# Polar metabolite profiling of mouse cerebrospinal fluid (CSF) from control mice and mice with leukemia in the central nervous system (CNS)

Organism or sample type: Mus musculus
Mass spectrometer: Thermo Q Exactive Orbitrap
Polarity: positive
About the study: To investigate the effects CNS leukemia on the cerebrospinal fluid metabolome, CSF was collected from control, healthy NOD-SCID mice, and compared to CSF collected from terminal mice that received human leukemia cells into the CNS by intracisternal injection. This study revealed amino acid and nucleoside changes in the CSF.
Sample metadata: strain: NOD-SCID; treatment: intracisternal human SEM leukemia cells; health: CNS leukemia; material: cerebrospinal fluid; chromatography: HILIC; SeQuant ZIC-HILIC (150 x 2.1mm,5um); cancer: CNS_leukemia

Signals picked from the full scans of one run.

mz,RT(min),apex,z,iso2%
114.066,11.64,5.9e6,-,-
249.107,11.64,5.6e6,-,-
252.107,11.64,5.1e6,-,-
147.076,11.64,4.3e6,-,-
173.092,11.64,4.2e6,-,-
263.123,11.64,3.0e6,-,-
364.098,11.78,5.0e6,1,-
74.096,11.83,3.8e7,-,-
310.112,11.83,6.3e6,1,-
278.086,11.86,5.6e6,1,-
123.040,11.88,4.5e6,1,14
195.025,11.88,3.5e6,-,-
164.067,11.88,3.4e6,-,-
189.159,11.96,1.9e7,1,-
101.071,12.02,1.0e7,1,-
132.076,12.23,1.5e7,-,-
203.102,12.23,1.0e7,1,-
245.112,12.23,9.0e6,-,-
231.097,12.23,7.7e6,-,-
166.071,12.23,6.7e6,-,-
111.092,12.23,6.6e6,-,-
165.087,12.23,6.4e6,-,-
114.066,12.23,5.5e6,-,-
249.107,12.23,4.8e6,-,-
147.076,12.23,4.7e6,-,-
173.092,12.23,4.5e6,-,-
130.050,12.23,3.6e6,-,-
74.096,12.29,3.3e7,-,-
132.076,12.39,4.7e6,-,-
74.096,12.55,3.0e7,-,-
161.128,12.55,3.3e6,1,-
74.096,12.80,3.5e7,-,-
247.165,12.82,4.4e7,1,1
113.107,12.82,1.2e7,1,-
115.123,12.82,5.0e6,-,-
250.037,13.09,6.4e6,1,5
74.096,13.15,3.3e7,-,-
130.086,13.20,9.5e6,1,-
246.181,13.23,8.0e6,1,-
147.113,13.25,1.8e7,1,-
155.127,13.25,6.4e6,-,-
137.103,13.25,3.3e6,-,-
118.086,13.52,5.6e6,-,-
113.107,13.55,1.2e7,-,-
115.123,13.55,5.2e6,-,-
176.122,13.66,3.9e6,1,-
111.092,13.71,6.7e6,-,-
118.086,13.71,6.0e6,-,-
114.066,13.71,3.3e6,-,-
175.119,13.74,6.1e7,-,-
185.127,13.74,4.8e7,-,-
74.096,13.76,3.0e7,-,-
74.096,13.85,3.3e7,-,-
115.123,13.87,5.4e6,1,-
88.076,13.87,3.3e6,-,-
118.086,14.03,5.3e6,-,-
74.096,14.12,3.2e7,-,-
115.123,14.12,5.0e6,-,-
113.107,14.14,1.1e7,-,-
74.096,14.17,3.1e7,-,-
118.086,14.33,5.2e6,-,-
118.086,14.47,5.1e6,-,-
74.096,14.49,3.2e7,-,-
74.096,14.60,2.7e7,-,-
74.096,15.03,2.8e7,1,-
118.086,15.06,5.0e6,-,-
118.086,15.28,4.9e6,-,-
74.096,15.39,2.6e7,1,-
118.086,15.39,5.1e6,-,-
74.096,15.52,2.8e7,1,-
118.086,15.74,5.1e6,-,-
74.096,15.76,2.7e7,-,-
115.123,15.79,5.2e6,-,-
88.076,15.79,3.4e6,-,-
176.103,15.98,4.2e6,1,-
118.086,16.06,5.2e6,-,-
74.096,16.14,2.6e7,1,-
115.123,16.14,4.5e6,-,-
118.086,16.28,5.2e6,-,-
115.123,16.31,4.4e6,-,-
164.103,16.52,3.4e6,-,-
74.096,16.55,2.5e7,1,-
113.107,16.55,9.8e6,-,-
74.096,16.68,2.5e7,-,-
111.092,16.79,3.4e6,-,-
115.123,16.82,4.6e6,-,-
74.096,16.85,2.5e7,-,-
146.165,16.90,4.7e6,1,-
165.087,16.93,3.0e7,1,1
128.953,16.98,1.6e8,-,-
128.948,17.11,4.3e6,-,-
130.957,17.17,3.3e6,-,-
212.935,17.22,4.4e6,-,-
105.042,17.22,4.3e6,-,-
128.953,17.25,5.9e8,1,1
274.909,17.25,1.6e8,1,1
380.873,17.25,6.4e7,-,-
402.881,17.25,3.3e7,1,-
208.938,17.25,1.7e7,-,-
654.828,17.25,1.3e7,-,-
